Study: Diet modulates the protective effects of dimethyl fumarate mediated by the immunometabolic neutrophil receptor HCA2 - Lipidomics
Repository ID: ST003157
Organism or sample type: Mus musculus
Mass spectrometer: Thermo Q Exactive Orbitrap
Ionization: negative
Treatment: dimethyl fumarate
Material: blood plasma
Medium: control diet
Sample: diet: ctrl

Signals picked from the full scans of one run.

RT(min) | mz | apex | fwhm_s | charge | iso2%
13.19 | 1122.549 | 4.4e4 | 17 | - | -
13.19 | 1851.205 | 4.1e4 | 14 | - | -
13.19 | 1078.546 | 3.4e4 | 19 | - | -
13.23 | 796.550 | 6.5e5 | 14 | 1 | 13
13.23 | 864.537 | 3.0e5 | 14 | 1 | -
13.23 | 1068.501 | 9.9e4 | 14 | 1 | -
13.23 | 760.565 | 7.0e4 | 11 | - | -
13.23 | 1064.545 | 6.8e4 | 14 | 1 | -
13.23 | 1647.236 | 6.1e4 | 14 | - | -
13.23 | 812.584 | 4.6e4 | 33 | - | -
13.23 | 1034.558 | 4.4e4 | 42 | - | -
13.23 | 1754.240 | 3.9e4 | 11 | - | -
13.28 | 965.623 | 5.8e5 | 16 | 1 | 16
13.28 | 950.614 | 3.1e5 | 19 | 1 | 25
13.28 | 932.526 | 2.3e5 | 17 | 1 | -
13.28 | 1018.604 | 1.9e5 | 19 | 1 | -
13.28 | 1000.513 | 1.7e5 | 14 | 1 | -
13.28 | 868.613 | 1.5e5 | 11 | - | -
13.28 | 1086.591 | 1.3e5 | 16 | 1 | -
13.28 | 771.577 | 8.8e4 | 22 | - | -
13.28 | 791.603 | 7.9e4 | 20 | - | -
13.28 | 872.644 | 7.9e4 | 14 | - | -
13.28 | 819.620 | 6.4e4 | 17 | - | -
13.28 | 767.610 | 6.1e4 | 14 | - | -
13.28 | 911.654 | 5.4e4 | 14 | - | -
13.28 | 748.530 | 4.7e4 | 11 | - | -
13.28 | 850.564 | 4.6e4 | 78 | - | -
13.28 | 916.583 | 4.5e4 | 14 | - | -
13.28 | 896.642 | 4.4e4 | 11 | - | -
13.28 | 1091.569 | 4.2e4 | 20 | - | -
13.28 | 922.498 | 3.6e4 | 11 | - | -
13.33 | 776.563 | 6.0e5 | 16 | 1 | -
13.33 | 1033.611 | 4.0e5 | 16 | 1 | 15
13.33 | 1101.598 | 2.7e5 | 16 | 1 | 14
13.33 | 1169.585 | 1.9e5 | 16 | 1 | -
13.33 | 1237.572 | 1.3e5 | 16 | 1 | -
13.33 | 777.474 | 1.3e5 | 14 | 1 | -
13.33 | 844.552 | 1.1e5 | 16 | 1 | -
13.33 | 1305.561 | 1.1e5 | 14 | 1 | -
13.33 | 822.610 | 1.0e5 | 14 | 1 | -
13.33 | 1154.579 | 8.9e4 | 16 | 1 | -
13.33 | 912.539 | 6.3e4 | 14 | - | -
13.33 | 1222.564 | 6.2e4 | 16 | 1 | -
13.33 | 966.571 | 6.1e4 | 46 | - | -
13.33 | 979.643 | 5.3e4 | 14 | - | -
13.33 | 1373.548 | 5.2e4 | 18 | 1 | -
13.33 | 1159.557 | 5.0e4 | 14 | - | -
13.33 | 1290.554 | 4.6e4 | 14 | - | -
13.33 | 843.665 | 4.0e4 | 11 | - | -
13.33 | 1111.556 | 3.8e4 | 15 | - | -
13.33 | 1441.539 | 3.8e4 | 18 | - | -
13.33 | 1047.628 | 3.5e4 | 16 | - | -
13.33 | 1043.567 | 3.4e4 | 19 | - | -
13.33 | 1358.539 | 3.4e4 | 11 | - | -
13.38 | 812.547 | 2.9e5 | 13 | 1 | -
13.38 | 880.534 | 1.7e5 | 13 | 1 | 17
13.38 | 767.446 | 1.3e5 | 14 | - | -
13.38 | 948.522 | 1.2e5 | 13 | 1 | -
13.38 | 1016.510 | 7.9e4 | 15 | 1 | -
13.38 | 757.417 | 7.0e4 | 11 | - | -
13.38 | 881.681 | 5.0e4 | 15 | - | -
13.38 | 649.542 | 4.2e4 | 11 | - | -
13.42 | 888.619 | 5.0e4 | 40 | 1 | -
13.42 | 1084.497 | 5.0e4 | 12 | - | -
13.42 | 1152.485 | 3.9e4 | 12 | - | -
13.42 | 1604.869 | 3.8e4 | 11 | 1 | -
13.42 | 688.593 | 3.6e4 | 9 | - | -
13.46 | 1468.895 | 6.0e5 | 14 | 1 | 40
13.46 | 838.601 | 3.8e5 | 16 | 1 | -
13.46 | 790.578 | 3.0e5 | 13 | 1 | 15
13.46 | 1456.894 | 2.0e5 | 16 | 1 | 39
13.46 | 722.517 | 1.2e5 | 13 | 1 | -
13.46 | 1536.881 | 9.5e4 | 13 | 1 | 42
13.46 | 934.661 | 7.9e4 | 21 | 1 | -
13.46 | 824.621 | 6.9e4 | 25 | 1 | -
13.46 | 940.686 | 5.9e4 | 13 | 1 | -
13.46 | 974.576 | 5.6e4 | 13 | 1 | -
13.46 | 1042.565 | 4.6e4 | 11 | - | -
13.46 | 1020.617 | 4.3e4 | 30 | 1 | -
13.46 | 1088.606 | 4.0e4 | 24 | - | -
13.46 | 821.620 | 3.8e4 | 22 | - | -
13.50 | 842.633 | 7.0e5 | 15 | 1 | 23
13.50 | 869.651 | 5.2e5 | 15 | 1 | 10
13.50 | 1494.910 | 4.0e5 | 14 | 1 | 38
13.50 | 920.649 | 3.9e5 | 15 | 1 | 23
13.50 | 868.648 | 3.0e5 | 22 | - | -
13.50 | 896.688 | 2.0e5 | 10 | 1 | 18
13.50 | 1381.863 | 1.7e5 | 15 | 1 | 38
13.50 | 988.637 | 1.2e5 | 12 | 1 | -
13.50 | 1449.851 | 9.3e4 | 12 | 1 | 40
13.50 | 906.588 | 8.0e4 | 15 | 1 | -
13.50 | 1562.897 | 6.2e4 | 14 | 1 | 46
13.50 | 1100.840 | 5.1e4 | 10 | 1 | -
13.50 | 866.677 | 5.0e4 | 10 | 1 | -
13.50 | 858.561 | 4.7e4 | 16 | - | -
13.50 | 910.619 | 3.5e4 | 17 | - | -
13.53 | 936.636 | 4.9e4 | 19 | 1 | -
13.53 | 1004.623 | 3.8e4 | 19 | - | -
13.56 | 786.570 | 1.7e5 | 14 | 1 | -
13.56 | 529.465 | 1.3e5 | 12 | 1 | -
13.56 | 867.634 | 6.6e4 | 37 | - | -
13.56 | 738.892 | 3.8e4 | 23 | - | -
13.56 | 612.561 | 3.6e4 | 9 | - | -
13.56 | 646.860 | 3.5e4 | 23 | - | -
13.59 | 916.649 | 1.9e5 | 18 | 1 | -
13.59 | 894.666 | 9.7e4 | 19 | 1 | -
13.59 | 525.434 | 3.8e4 | 18 | - | -
13.59 | 984.636 | 3.7e4 | 18 | 1 | -
13.63 | 764.564 | 3.5e5 | 12 | 1 | 17
13.63 | 1034.741 | 1.4e5 | 13 | 1 | -
13.63 | 832.555 | 7.5e4 | 11 | 1 | -
13.63 | 988.737 | 5.2e4 | 11 | 1 | -
13.63 | 900.541 | 4.1e4 | 11 | - | -
13.63 | 902.654 | 4.1e4 | 14 | 1 | -
13.63 | 1102.728 | 4.1e4 | 11 | - | -
13.63 | 1606.492 | 3.9e4 | 12 | 1 | -
13.63 | 968.528 | 3.5e4 | 11 | - | -
13.65 | 994.603 | 6.4e5 | 17 | 1 | 19
13.65 | 1062.591 | 5.2e5 | 17 | 1 | 17
13.65 | 798.606 | 4.1e5 | 19 | 1 | 12
13.65 | 609.560 | 3.8e5 | 13 | 1 | 9
13.65 | 1130.578 | 3.6e5 | 17 | 1 | 22
13.65 | 1198.566 | 2.5e5 | 17 | 1 | 25
13.65 | 1266.551 | 2.0e5 | 17 | 1 | 22
13.65 | 1334.539 | 1.5e5 | 14 | 1 | -
13.65 | 804.593 | 1.4e5 | 9 | 1 | -
13.65 | 998.577 | 1.1e5 | 15 | 1 | -
13.65 | 1402.526 | 1.1e5 | 14 | 1 | 25
13.65 | 1066.565 | 8.9e4 | 15 | 1 | -
13.65 | 1052.561 | 8.0e4 | 17 | - | -
13.65 | 1470.514 | 7.4e4 | 14 | 1 | -
13.65 | 1134.552 | 6.9e4 | 13 | 1 | -
13.65 | 848.597 | 6.2e4 | 17 | - | -
13.65 | 1120.548 | 5.9e4 | 16 | - | -
13.65 | 984.573 | 5.7e4 | 21 | - | -
13.65 | 1280.570 | 5.3e4 | 14 | 1 | -
13.65 | 792.864 | 5.3e4 | 26 | - | -
13.65 | 1188.535 | 5.1e4 | 14 | - | -
13.65 | 1538.504 | 5.0e4 | 16 | 1 | -
13.65 | 1212.583 | 5.0e4 | 19 | 1 | -
13.65 | 1079.579 | 4.8e4 | 19 | 1 | -
13.65 | 1147.565 | 4.7e4 | 19 | - | -
13.65 | 1256.521 | 4.5e4 | 14 | - | -
13.65 | 1011.588 | 4.4e4 | 27 | 1 | -
13.65 | 873.642 | 4.3e4 | 17 | - | -
13.65 | 653.587 | 4.1e4 | 9 | - | -
13.65 | 1283.539 | 4.1e4 | 18 | 1 | -
13.65 | 1202.541 | 4.1e4 | 13 | 1 | -
13.65 | 1348.560 | 4.0e4 | 16 | 1 | -
13.65 | 1416.547 | 3.8e4 | 18 | 1 | -
13.65 | 1324.508 | 3.7e4 | 12 | 1 | -
13.65 | 1270.531 | 3.6e4 | 17 | - | -
13.65 | 1215.556 | 3.5e4 | 21 | 1 | -
13.65 | 1484.535 | 3.5e4 | 10 | - | -
13.65 | 1145.603 | 3.4e4 | 33 | - | -
13.70 | 930.588 | 1.9e5 | 18 | 1 | 19
13.70 | 563.554 | 1.9e5 | 13 | 1 | -
13.70 | 626.551 | 1.6e5 | 13 | 1 | -
13.70 | 794.575 | 1.1e5 | 16 | 1 | -
13.70 | 599.531 | 8.4e4 | 11 | 1 | 40
13.70 | 805.648 | 5.2e4 | 13 | - | -
13.70 | 1140.534 | 4.9e4 | 14 | 1 | -
13.70 | 1208.521 | 4.8e4 | 14 | 1 | -
13.70 | 875.621 | 4.5e4 | 17 | 1 | -
13.74 | 1011.665 | 5.5e4 | 14 | 1 | -
13.74 | 1072.546 | 5.3e4 | 19 | 1 | -
13.74 | 854.632 | 5.2e4 | 18 | - | -
13.74 | 1004.559 | 4.1e4 | 19 | - | -
13.74 | 1162.584 | 4.1e4 | 19 | - | -
13.74 | 896.641 | 3.6e4 | 18 | - | -
13.74 | 1276.504 | 3.6e4 | 11 | - | -
13.77 | 875.690 | 4.8e5 | 16 | 1 | 16
13.77 | 972.560 | 1.6e5 | 13 | 1 | -
13.77 | 1183.602 | 1.5e5 | 20 | 1 | 19
13.77 | 958.620 | 1.4e5 | 19 | 1 | 24
13.77 | 1040.548 | 1.1e5 | 12 | 1 | -
13.77 | 943.676 | 1.0e5 | 16 | 1 | -
13.77 | 1319.578 | 7.4e4 | 23 | 1 | -
13.77 | 1108.535 | 6.9e4 | 12 | 1 | -
13.77 | 1355.845 | 6.4e4 | 16 | 1 | -
13.77 | 1094.596 | 5.9e4 | 16 | 1 | -
13.77 | 815.667 | 5.5e4 | 16 | - | -
13.77 | 1387.569 | 5.0e4 | 19 | 1 | -
13.77 | 1105.582 | 4.4e4 | 16 | - | -
13.77 | 1176.523 | 4.1e4 | 15 | - | -
13.77 | 1079.650 | 3.4e4 | 12 | - | -
13.81 | 826.645 | 5.9e5 | 11 | 1 | 16
13.81 | 979.639 | 5.5e5 | 19 | 1 | 17
13.81 | 1047.627 | 3.9e5 | 19 | 1 | 19
13.81 | 780.639 | 3.3e5 | 11 | 1 | 21
13.81 | 904.573 | 3.3e5 | 13 | 1 | -
13.81 | 1115.614 | 2.6e5 | 19 | 1 | 16
13.81 | 1251.589 | 1.2e5 | 20 | 1 | -
13.81 | 1646.978 | 8.2e4 | 12 | 1 | 30
13.81 | 870.671 | 8.0e4 | 9 | - | -
13.81 | 1026.607 | 7.7e4 | 17 | 1 | -
13.81 | 894.627 | 7.0e4 | 11 | - | -
13.81 | 636.596 | 6.8e4 | 11 | - | -
13.81 | 1510.900 | 5.0e4 | 12 | 1 | -
13.81 | 2267.547 | 4.7e4 | 11 | 1 | -
